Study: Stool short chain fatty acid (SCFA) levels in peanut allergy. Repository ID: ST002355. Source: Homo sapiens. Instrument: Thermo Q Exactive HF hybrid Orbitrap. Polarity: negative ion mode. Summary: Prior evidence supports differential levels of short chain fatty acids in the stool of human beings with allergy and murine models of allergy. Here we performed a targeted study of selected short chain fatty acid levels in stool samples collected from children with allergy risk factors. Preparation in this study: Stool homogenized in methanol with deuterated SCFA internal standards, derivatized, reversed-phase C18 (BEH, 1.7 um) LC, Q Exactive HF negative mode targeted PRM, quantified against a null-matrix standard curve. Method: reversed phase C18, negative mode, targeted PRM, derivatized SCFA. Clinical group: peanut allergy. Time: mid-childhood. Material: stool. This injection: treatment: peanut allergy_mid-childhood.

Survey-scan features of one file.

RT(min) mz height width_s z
4.43 174.828 8.3e3 6 -
4.43 324.882 7.1e3 7 -
4.43 492.806 6.5e3 5 -
4.43 207.783 5.8e3 3 -
4.43 159.102 5.3e3 2 -
4.43 254.892 8.8e3 8 -
4.44 255.882 7.7e3 3 -
4.44 266.924 7.6e3 8 -
4.44 283.954 1.0e4 46 -
4.44 174.914 8.7e3 11 -
4.44 167.055 8.4e3 10 -
4.44 389.892 5.9e3 3 -
4.44 163.039 5.4e3 2 -
4.44 222.899 5.4e3 2 -
4.45 207.877 1.6e4 10 -
4.45 235.992 1.4e4 3 -
4.45 207.986 8.3e3 2 -
4.45 194.937 8.2e3 24 -
4.45 174.929 7.3e3 6 -
4.45 263.104 5.5e3 4 -
4.45 159.938 1.1e4 38 -
4.45 236.001 9.9e3 52 -
4.45 375.844 8.9e3 2 -
4.45 445.832 6.4e3 2 -
4.46 321.912 1.0e4 73 -
4.46 168.980 6.7e3 3 -
4.46 273.017 6.7e3 8 -
4.46 258.819 5.9e3 1 -
4.46 174.863 7.6e3 2 -
4.46 210.940 7.3e3 11 -
4.46 446.907 6.8e3 6 -
4.46 255.026 6.8e3 3 -
4.46 276.992 5.7e3 3 -
4.46 234.872 5.3e3 4 -
4.46 306.859 5.2e3 3 -
4.47 173.944 5.7e3 6 -
4.47 159.886 7.4e3 6 -
4.47 218.868 6.9e3 7 -
4.47 198.894 6.9e3 14 -
4.47 214.859 5.8e3 3 -
4.48 180.923 2.1e4 11 -
4.48 295.105 1.3e4 4 -
4.48 194.927 8.1e3 13 -
4.48 346.802 7.6e3 2 -
4.48 235.004 6.4e3 1 -
4.48 261.880 5.9e3 7 -
4.48 228.942 5.2e3 2 -
4.49 209.929 7.3e3 7 -
4.49 249.964 6.5e3 15 -
4.49 320.904 8.9e3 36 -
4.49 289.891 6.8e3 6 -
4.50 240.903 7.3e3 23 -
4.50 174.828 6.9e3 1 -
4.50 344.822 9.3e3 36 -
4.50 353.857 8.5e3 6 -
4.50 227.967 8.1e3 8 -
4.50 351.901 6.0e3 5 -
4.50 332.847 5.8e3 2 -
4.50 174.863 5.8e3 4 -
4.50 372.904 7.8e3 2 -
4.50 169.050 5.2e3 2 -
4.51 225.846 7.2e3 16 -
4.51 299.842 7.1e3 7 -
4.51 276.880 6.5e3 3 -
4.51 239.897 6.1e3 2 -
4.51 272.925 5.8e3 2 -
4.51 211.908 5.5e3 8 -
4.51 225.008 1.4e4 4 -
4.51 375.863 6.3e3 8 -
4.51 261.920 6.1e3 5 -
4.52 320.891 1.3e4 89 -
4.52 239.887 9.6e3 55 -
4.52 230.914 7.3e3 12 -
4.52 320.100 7.2e3 6 -
4.52 319.888 6.4e3 4 -
4.52 253.904 6.0e3 2 -
4.52 227.901 6.8e3 7 -
4.52 155.045 6.4e3 2 -
4.53 369.861 7.9e3 17 -
4.53 308.998 6.6e3 2 -
4.53 211.918 6.3e3 3 -
4.53 172.867 6.2e3 4 -
4.53 207.890 5.2e3 3 -
4.53 154.898 9.3e3 52 -
4.53 327.860 8.2e3 15 -
4.53 223.918 7.7e3 14 -
4.53 353.856 7.5e3 3 -
4.53 276.922 6.9e3 4 -
4.53 237.871 6.2e3 1 -
4.53 336.891 5.5e3 2 -
4.53 326.100 9.6e3 5 -
4.53 237.907 7.3e3 38 -
4.53 259.910 6.2e3 4 -
4.53 211.992 6.2e3 4 -
4.54 269.845 1.0e4 49 -
4.54 248.900 9.8e3 42 -
4.54 174.828 8.9e3 6 -
4.54 222.911 7.7e3 3 -
4.54 160.915 6.8e3 4 -
4.54 346.802 6.7e3 3 -
4.54 411.855 6.7e3 5 -
4.54 173.996 6.0e3 5 -
4.54 297.901 6.0e3 7 -
4.54 203.879 7.2e3 14 -
4.54 266.924 6.9e3 8 -
4.54 211.914 6.0e3 2 -
4.55 235.863 2.4e4 2 -
4.55 279.074 1.5e4 4 -
4.55 207.879 1.2e4 2 -
4.55 225.062 6.8e3 10 -
4.55 220.849 5.6e3 7 -
4.55 160.916 5.5e3 4 -
4.56 276.880 7.8e3 2 -
4.56 172.028 7.4e3 34 -
4.56 181.931 7.2e3 10 -
4.56 169.907 6.7e3 6 -
4.56 362.941 6.1e3 8 -
4.56 222.983 5.9e3 9 -
4.56 263.104 5.7e3 3 -
4.56 301.805 5.1e3 3 -
4.57 242.887 7.7e3 1 -
4.57 182.977 7.0e3 18 -
4.57 210.950 5.5e3 2 -
4.57 191.931 8.9e3 6 -
4.57 177.940 6.3e3 3 -
4.57 166.926 5.3e3 3 -
4.57 281.914 5.2e3 2 -
4.58 180.923 2.3e4 6 -
4.58 293.061 1.8e4 4 -
4.58 353.856 7.9e3 8 -
4.58 161.925 7.6e3 4 -
4.58 200.919 7.6e3 13 -
4.58 291.008 7.3e3 3 -
4.58 188.951 6.1e3 3 -
4.58 470.253 1.4e4 3 -
4.58 329.937 6.9e3 4 -
4.58 276.922 6.8e3 7 -
4.58 387.834 6.2e3 4 -
4.58 200.933 5.9e3 4 -
4.58 219.008 5.8e3 5 -
4.59 188.907 7.5e3 4 -
4.59 288.937 7.5e3 10 -
4.59 221.004 6.9e3 3 -
4.59 358.811 6.7e3 11 -
4.59 199.936 6.4e3 5 -
4.59 216.909 5.6e3 5 -
4.59 301.935 9.3e3 48 -
4.59 174.863 5.8e3 3 -
4.59 233.913 5.8e3 7 -
4.59 228.994 5.5e3 4 -
4.60 219.931 1.2e4 46 -
4.60 247.885 7.7e3 5 -
4.60 255.882 7.4e3 5 -
4.60 258.819 7.0e3 6 -
4.60 236.999 6.2e3 3 -
4.60 254.955 5.7e3 2 -
4.60 346.802 6.6e3 4 -
4.60 172.867 6.1e3 6 -
4.60 154.014 5.9e3 3 -
4.60 187.097 5.5e3 2 -
4.60 287.089 5.4e3 5 -
4.61 235.004 5.3e3 2 -
4.61 243.878 7.6e3 6 -
4.61 207.783 5.5e3 2 -
4.61 218.866 7.0e3 6 -
4.61 199.047 5.9e3 7 -
4.61 276.880 5.6e3 9 -
4.62 225.107 7.7e3 20 -
4.62 310.116 7.6e3 2 -
4.62 308.890 6.7e3 5 -
4.62 256.822 6.2e3 3 -
4.62 211.918 6.0e3 4 -
4.62 171.027 7.4e3 6 -
4.62 315.834 7.3e3 5 -
4.62 227.901 6.6e3 4 -
4.62 333.930 6.0e3 3 -
4.62 285.927 5.9e3 4 -
4.63 207.877 1.4e4 8 -
4.63 174.914 8.6e3 7 -
4.63 185.027 8.3e3 14 -
4.63 375.863 7.9e3 3 -
4.63 199.851 6.1e3 2 -
4.63 211.908 5.5e3 4 -
4.64 373.116 8.4e3 3 -
4.64 324.882 6.6e3 4 -
4.64 222.916 6.1e3 3 -
4.64 185.081 6.5e3 10 -
4.65 207.984 1.3e4 5 -
4.65 174.997 7.8e3 5 -
4.65 174.828 7.4e3 3 -
4.65 175.941 7.2e3 9 -
4.65 210.983 5.6e3 3 -
4.65 159.886 5.4e3 2 -
4.65 177.129 1.1e4 4 -
4.65 207.879 6.5e3 1 -
4.65 330.839 5.9e3 2 -
4.66 287.089 6.4e3 5 -
4.66 253.827 6.3e3 13 -
4.66 177.940 6.2e3 5 -
4.66 446.907 5.8e3 3 -
4.66 191.867 5.2e3 2 -
4.66 197.043 7.3e3 9 -
4.66 308.998 7.2e3 14 -
4.66 225.846 5.1e3 3 -
4.66 353.857 9.0e3 5 -
4.66 259.882 7.3e3 6 -
4.66 167.055 5.4e3 8 -
4.67 218.868 7.3e3 18 -
4.67 276.992 7.3e3 5 -
4.67 333.930 5.7e3 2 -
4.67 289.891 5.4e3 5 -
4.67 181.947 7.2e3 14 -
4.67 247.885 5.8e3 3 -
4.67 368.890 5.4e3 4 -
4.68 174.929 6.4e3 3 -
4.68 344.979 6.4e3 4 -
4.68 351.901 6.0e3 4 -
4.68 256.822 5.7e3 2 -
4.68 200.933 8.2e3 3 -
4.68 253.819 8.2e3 25 -
4.68 167.020 7.2e3 6 -
4.68 196.072 6.9e3 4 -
4.68 186.892 6.3e3 6 -
4.68 188.907 6.3e3 4 -
4.68 229.901 5.4e3 1 -
4.68 156.987 5.2e3 3 -
4.69 334.881 7.3e3 3 -
4.69 234.929 6.6e3 29 -
4.69 209.929 6.4e3 8 -
4.69 264.909 5.8e3 8 -
4.69 346.802 5.6e3 4 -
4.69 228.903 5.3e3 2 -
4.69 194.933 6.2e3 6 -
4.69 194.937 6.0e3 6 -
4.69 211.918 5.3e3 4 -
4.69 187.097 5.2e3 3 -
4.69 299.828 8.5e3 13 -
4.69 222.899 5.9e3 3 -
4.69 181.931 5.4e3 4 -
4.69 227.901 5.4e3 2 -
4.70 180.923 2.5e4 6 -
4.70 273.017 7.7e3 15 -
4.70 259.910 6.6e3 3 -
4.70 317.007 5.6e3 2 -
4.70 214.048 5.4e3 2 -
4.71 291.008 8.4e3 11 -
4.71 277.937 6.8e3 3 -
4.71 191.931 6.4e3 3 -
4.71 160.915 6.2e3 4 -
4.71 210.940 5.6e3 3 -
4.71 301.805 5.5e3 6 -
4.71 399.002 1.2e4 3 -
4.71 458.004 1.1e4 3 -
4.71 319.888 6.6e3 10 -
4.71 294.986 6.6e3 12 -
4.71 436.975 6.3e3 2 -
4.72 460.001 9.8e3 3 -
4.72 168.980 6.6e3 3 -
4.72 429.860 6.5e3 20 -
4.72 425.132 6.4e3 2 -
4.73 254.098 1.4e4 4 -
4.73 199.936 7.3e3 9 -
4.73 235.852 7.3e3 2 -
4.73 186.933 6.1e3 5 -
4.73 252.884 6.1e3 6 -
4.73 252.996 6.1e3 8 -
4.73 285.927 5.4e3 7 -
4.73 223.918 5.3e3 4 -
4.73 251.079 8.2e3 4 -
4.73 180.148 7.6e3 3 -
4.73 187.038 5.7e3 5 -
4.73 199.047 5.7e3 3 -
4.73 249.964 5.7e3 12 -
4.73 220.849 5.6e3 6 -
4.74 211.055 9.4e3 3 -
4.74 256.890 7.3e3 16 -
4.74 215.905 6.7e3 5 -
4.74 210.834 5.2e3 2 -
4.74 293.090 8.9e3 4 -
4.74 203.879 6.9e3 3 -
4.74 214.859 5.5e3 4 -
4.75 273.885 6.1e3 16 -
4.75 358.811 5.2e3 7 -
4.75 258.819 7.2e3 5 -
4.75 154.014 6.0e3 10 -
4.75 246.029 5.2e3 3 -
4.75 329.937 5.2e3 4 -
4.75 427.147 1.5e4 4 -
4.75 287.089 6.9e3 1 -
4.75 492.806 6.6e3 2 -
4.75 188.951 5.3e3 3 -
4.76 368.890 6.3e3 7 -
4.77 172.831 6.1e3 3 -
4.77 191.930 5.8e3 1 -
4.77 219.008 5.5e3 3 -
4.77 233.122 1.7e4 3 -
4.77 187.097 6.5e3 5 -
4.77 174.828 7.5e3 7 -
4.77 228.903 7.0e3 5 -
4.77 197.043 5.6e3 1 -
4.77 238.870 5.5e3 3 -
4.78 288.937 6.3e3 10 -
4.78 196.072 5.5e3 3 -
4.79 180.923 2.3e4 7 -
4.79 194.933 5.5e3 3 -
4.79 268.869 7.6e3 8 -
4.79 219.008 5.2e3 3 -
4.80 353.857 8.0e3 12 -
4.80 174.929 6.0e3 3 -
4.80 317.831 5.7e3 3 -
4.80 225.846 5.6e3 2 -
4.80 234.934 1.2e4 28 -
4.80 259.882 7.0e3 6 -
4.80 228.994 5.3e3 9 -
4.80 255.951 5.3e3 2 -
4.80 359.872 8.7e3 8 -
4.80 397.826 6.7e3 5 -
4.80 168.980 5.2e3 7 -
4.81 327.860 7.5e3 7 -
4.81 315.834 7.4e3 12 -
4.81 252.997 7.3e3 5 -
4.81 369.906 6.3e3 19 -
4.81 273.017 5.6e3 2 -
4.81 318.875 7.1e3 24 -
4.81 346.802 6.4e3 8 -
4.81 375.863 5.2e3 2 -
4.82 159.886 7.2e3 11 -
4.82 222.899 6.5e3 9 -
4.82 171.027 6.4e3 4 -
4.82 411.855 6.2e3 8 -
4.82 276.880 6.2e3 7 -
4.82 372.903 6.1e3 3 -
4.82 174.828 5.3e3 1 -
4.82 233.913 5.1e3 5 -
4.82 155.873 8.5e3 64 -
4.82 195.927 6.1e3 5 -
4.82 249.019 6.0e3 8 -
4.82 214.048 5.8e3 8 -
4.83 200.880 8.2e3 21 -
4.83 297.901 5.9e3 1 -
4.83 160.915 6.2e3 5 -
4.83 209.929 6.1e3 10 -
4.84 257.919 8.5e3 55 -
4.84 285.001 7.4e3 27 -
4.84 222.906 7.0e3 13 -
4.84 186.892 6.6e3 14 -
4.84 218.867 5.4e3 16 -
4.85 235.990 2.5e4 11 -
4.85 207.984 1.2e4 10 -
4.85 174.997 8.0e3 15 -
4.85 342.095 6.3e3 2 -
4.85 252.884 6.1e3 5 -
4.85 174.828 5.9e3 3 -
4.85 194.946 5.8e3 3 -
4.85 199.936 5.2e3 7 -
4.85 202.929 9.6e3 56 -
4.85 317.831 5.9e3 2 -
4.85 167.055 5.5e3 8 -
4.85 272.925 5.4e3 8 -
4.86 211.992 5.3e3 6 -
4.86 303.938 5.2e3 2 -
4.86 255.918 5.2e3 2 -
4.86 315.110 8.8e3 4 -
4.86 175.968 7.9e3 71 -
4.86 278.853 6.3e3 11 -
4.86 344.822 6.2e3 15 -
4.86 308.998 5.7e3 5 -
4.87 173.944 8.3e3 68 -
4.87 212.911 8.2e3 56 -
4.87 235.004 6.6e3 46 -
4.87 266.924 6.2e3 14 -
4.87 185.081 6.1e3 5 -
4.87 194.933 6.9e3 4 -
4.87 333.930 5.8e3 5 -
4.87 342.844 5.8e3 5 -
4.87 358.811 5.5e3 6 -
4.87 343.894 5.5e3 3 -
4.87 200.890 5.3e3 3 -
4.88 375.109 1.2e4 4 -
4.88 191.931 7.5e3 4 -
4.88 355.894 6.8e3 21 -
4.88 264.910 5.5e3 2 -
4.88 273.017 7.4e3 20 -
4.88 362.941 6.5e3 10 -
4.88 188.907 5.4e3 4 -
4.88 255.858 6.9e3 11 -
4.88 160.915 6.1e3 8 -
4.88 369.861 5.6e3 8 -
4.89 253.827 7.7e3 13 -
4.89 203.879 6.4e3 6 -
4.89 330.839 5.7e3 6 -
4.89 199.047 5.2e3 2 -
4.89 197.043 7.2e3 21 -
4.89 193.815 6.1e3 5 -
4.89 217.884 6.1e3 10 -
4.89 233.912 6.0e3 2 -
4.89 242.887 5.7e3 2 -
4.89 227.901 5.2e3 6 -
4.90 197.056 6.5e3 5 -
4.91 316.849 6.8e3 12 -
